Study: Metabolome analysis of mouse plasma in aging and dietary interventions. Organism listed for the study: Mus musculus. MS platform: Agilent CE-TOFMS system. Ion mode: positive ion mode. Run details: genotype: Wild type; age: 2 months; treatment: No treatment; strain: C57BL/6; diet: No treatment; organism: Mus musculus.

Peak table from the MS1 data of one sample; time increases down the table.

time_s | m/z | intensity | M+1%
238 | 107.069 | 4.2e3 | -
238 | 66.917 | 3.5e3 | -
238 | 67.370 | 2.6e3 | -
240 | 66.964 | 3.2e3 | -
240 | 83.149 | 2.5e3 | -
240 | 66.254 | 7.5e3 | -
242 | 84.959 | 2.3e3 | -
242 | 66.300 | 6.9e3 | -
242 | 67.247 | 2.8e3 | -
242 | 385.292 | 2.6e3 | -
243 | 66.371 | 6.4e3 | -
243 | 165.063 | 5.8e3 | -
243 | 66.517 | 5.1e3 | -
243 | 162.991 | 4.3e3 | -
245 | 369.302 | 4.8e3 | -
245 | 162.996 | 4.0e3 | -
245 | 135.028 | 3.2e3 | -
246 | 297.239 | 3.2e3 | -
246 | 84.963 | 2.2e3 | -
247 | 117.009 | 2.5e3 | -
248 | 66.230 | 8.5e3 | -
248 | 66.465 | 5.5e3 | -
248 | 457.354 | 2.9e3 | -
248 | 66.785 | 3.8e3 | -
250 | 66.019 | 8.7e3 | -
250 | 197.224 | 2.5e3 | -
250 | 66.441 | 5.6e3 | -
250 | 369.296 | 4.3e3 | -
250 | 107.073 | 3.5e3 | -
251 | 73.064 | 6.6e3 | -
251 | 87.079 | 2.7e3 | -
252 | 164.985 | 2.9e3 | -
252 | 129.029 | 7.9e3 | -
252 | 182.033 | 3.5e3 | -
253 | 66.254 | 7.6e3 | -
253 | 267.229 | 2.5e3 | -
254 | 67.026 | 3.3e3 | -
254 | 64.886 | 2.2e3 | -
255 | 377.330 | 3.0e3 | -
256 | 93.054 | 5.4e3 | -
256 | 67.295 | 2.6e3 | -
256 | 64.905 | 2.2e3 | -
256 | 66.682 | 4.3e3 | -
258 | 165.059 | 6.2e3 | -
259 | 297.246 | 2.8e3 | -
260 | 83.150 | 2.6e3 | -
261 | 129.029 | 7.2e3 | -
262 | 67.342 | 2.6e3 | -
262 | 68.016 | 3.9e3 | -
263 | 66.394 | 6.3e3 | -
263 | 73.061 | 6.3e3 | -
263 | 297.239 | 3.0e3 | -
263 | 117.010 | 2.4e3 | -
264 | 197.224 | 2.3e3 | -
264 | 87.077 | 2.5e3 | -
264 | 84.959 | 2.3e3 | -
266 | 165.063 | 5.9e3 | -
266 | 66.024 | 8.9e3 | -
266 | 87.043 | 3.0e3 | -
266 | 97.203 | 2.4e3 | -
269 | 182.033 | 3.4e3 | -
269 | 377.323 | 3.2e3 | -
269 | 67.513 | 2.3e3 | -
272 | 377.330 | 3.1e3 | -
273 | 197.229 | 2.3e3 | -
274 | 66.667 | 4.3e3 | -
274 | 429.320 | 2.3e3 | -
276 | 66.917 | 3.4e3 | -
276 | 83.148 | 2.6e3 | -
276 | 101.009 | 2.3e3 | -
276 | 66.230 | 8.3e3 | -
277 | 162.996 | 3.5e3 | -
277 | 66.945 | 3.3e3 | -
277 | 67.228 | 2.9e3 | -
277 | 64.019 | 2.7e3 | -
277 | 117.010 | 2.5e3 | -
278 | 87.080 | 2.6e3 | -
279 | 68.018 | 4.3e3 | -
280 | 135.028 | 3.0e3 | -
280 | 66.884 | 3.6e3 | -
280 | 97.211 | 2.5e3 | -
281 | 107.069 | 4.0e3 | -
282 | 97.172 | 4.0e3 | -
282 | 64.859 | 2.2e3 | -
285 | 425.213 | 7.0e3 | -
285 | 67.333 | 2.7e3 | -
286 | 65.968 | 9.0e3 | -
286 | 66.860 | 3.5e3 | -
286 | 182.038 | 2.8e3 | -
286 | 116.996 | 4.2e3 | -
286 | 164.985 | 2.9e3 | -
286 | 165.014 | 2.9e3 | -
287 | 165.063 | 6.3e3 | -
287 | 84.077 | 2.2e3 | -
288 | 67.474 | 2.3e3 | -
289 | 66.254 | 7.9e3 | -
289 | 93.054 | 4.9e3 | -
289 | 68.022 | 4.3e3 | -
291 | 369.295 | 4.5e3 | -
291 | 67.361 | 2.6e3 | -
293 | 116.986 | 4.4e3 | -
294 | 66.413 | 5.9e3 | -
294 | 93.090 | 5.4e3 | -
294 | 162.996 | 3.4e3 | -
294 | 182.033 | 3.3e3 | -
294 | 87.077 | 2.8e3 | -
294 | 97.212 | 2.6e3 | -
295 | 64.938 | 2.5e3 | -
296 | 67.026 | 3.1e3 | -
296 | 83.149 | 2.5e3 | -
296 | 165.059 | 6.1e3 | -
296 | 66.747 | 3.8e3 | -
296 | 117.010 | 2.7e3 | -
298 | 267.235 | 2.3e3 | -
298 | 162.991 | 4.3e3 | -
298 | 107.073 | 3.4e3 | -
299 | 297.239 | 2.9e3 | -
300 | 165.022 | 2.4e3 | -
300 | 69.056 | 8.1e3 | -
300 | 164.992 | 2.4e3 | -
300 | 97.216 | 2.4e3 | -
301 | 68.997 | 5.8e3 | -
301 | 93.051 | 5.4e3 | -
302 | 67.370 | 2.8e3 | -
302 | 297.246 | 2.5e3 | -
303 | 84.073 | 2.4e3 | -
304 | 129.029 | 7.8e3 | -
304 | 66.540 | 4.9e3 | -
304 | 66.978 | 3.2e3 | -
305 | 66.230 | 8.5e3 | -
305 | 161.059 | 2.8e3 | -
305 | 182.038 | 2.7e3 | -
306 | 66.818 | 3.6e3 | -
306 | 64.016 | 3.2e3 | -
306 | 83.150 | 2.5e3 | -
306 | 87.077 | 2.2e3 | -
308 | 66.427 | 6.0e3 | -
310 | 116.997 | 5.1e3 | -
310 | 164.985 | 2.6e3 | -
310 | 107.073 | 3.7e3 | -
310 | 97.172 | 3.7e3 | -
310 | 297.239 | 2.8e3 | -
312 | 64.980 | 2.8e3 | -
313 | 153.031 | 7.7e3 | -
313 | 87.042 | 3.5e3 | -
315 | 64.019 | 2.8e3 | -
316 | 153.035 | 6.0e3 | -
316 | 107.069 | 4.0e3 | -
317 | 67.190 | 3.2e3 | -
317 | 64.845 | 2.3e3 | -
318 | 197.224 | 2.5e3 | -
319 | 116.996 | 4.7e3 | -
320 | 165.014 | 2.7e3 | -
320 | 68.076 | 2.6e3 | -
322 | 165.063 | 6.0e3 | -
322 | 135.028 | 3.3e3 | -
322 | 122.059 | 2.3e3 | -
323 | 107.069 | 3.9e3 | -
323 | 83.149 | 2.6e3 | -
324 | 66.545 | 4.9e3 | -
324 | 134.039 | 2.5e3 | -
324 | 267.229 | 2.4e3 | -
324 | 66.315 | 6.8e3 | -
324 | 84.960 | 2.7e3 | -
325 | 182.033 | 3.6e3 | -
326 | 66.950 | 3.2e3 | -
326 | 67.238 | 2.8e3 | -
328 | 64.016 | 3.3e3 | -
330 | 135.024 | 3.3e3 | -
330 | 165.014 | 2.9e3 | -
330 | 87.079 | 2.7e3 | -
331 | 425.213 | 6.9e3 | -
331 | 369.302 | 4.7e3 | -
331 | 66.757 | 3.9e3 | -
331 | 67.200 | 3.0e3 | -
332 | 203.079 | 2.5e3 | -
332 | 377.323 | 2.9e3 | -
332 | 134.035 | 2.2e3 | -
333 | 64.020 | 2.6e3 | -
333 | 67.380 | 2.5e3 | -
334 | 66.033 | 8.5e3 | -
335 | 66.465 | 5.6e3 | -
335 | 267.229 | 2.5e3 | -
336 | 67.493 | 2.4e3 | -
337 | 151.095 | 4.6e3 | -
337 | 68.020 | 4.3e3 | -
338 | 97.171 | 5.9e3 | -
338 | 117.010 | 2.5e3 | -
338 | 84.073 | 2.4e3 | -
338 | 182.038 | 3.1e3 | -
338 | 297.246 | 2.7e3 | -
339 | 65.996 | 9.1e3 | -
339 | 116.986 | 4.1e3 | -
340 | 66.253 | 7.6e3 | -
340 | 66.945 | 3.2e3 | -
341 | 93.054 | 4.7e3 | -
342 | 67.361 | 2.6e3 | -
342 | 84.963 | 2.5e3 | -
343 | 385.292 | 2.5e3 | -
344 | 457.354 | 2.9e3 | -
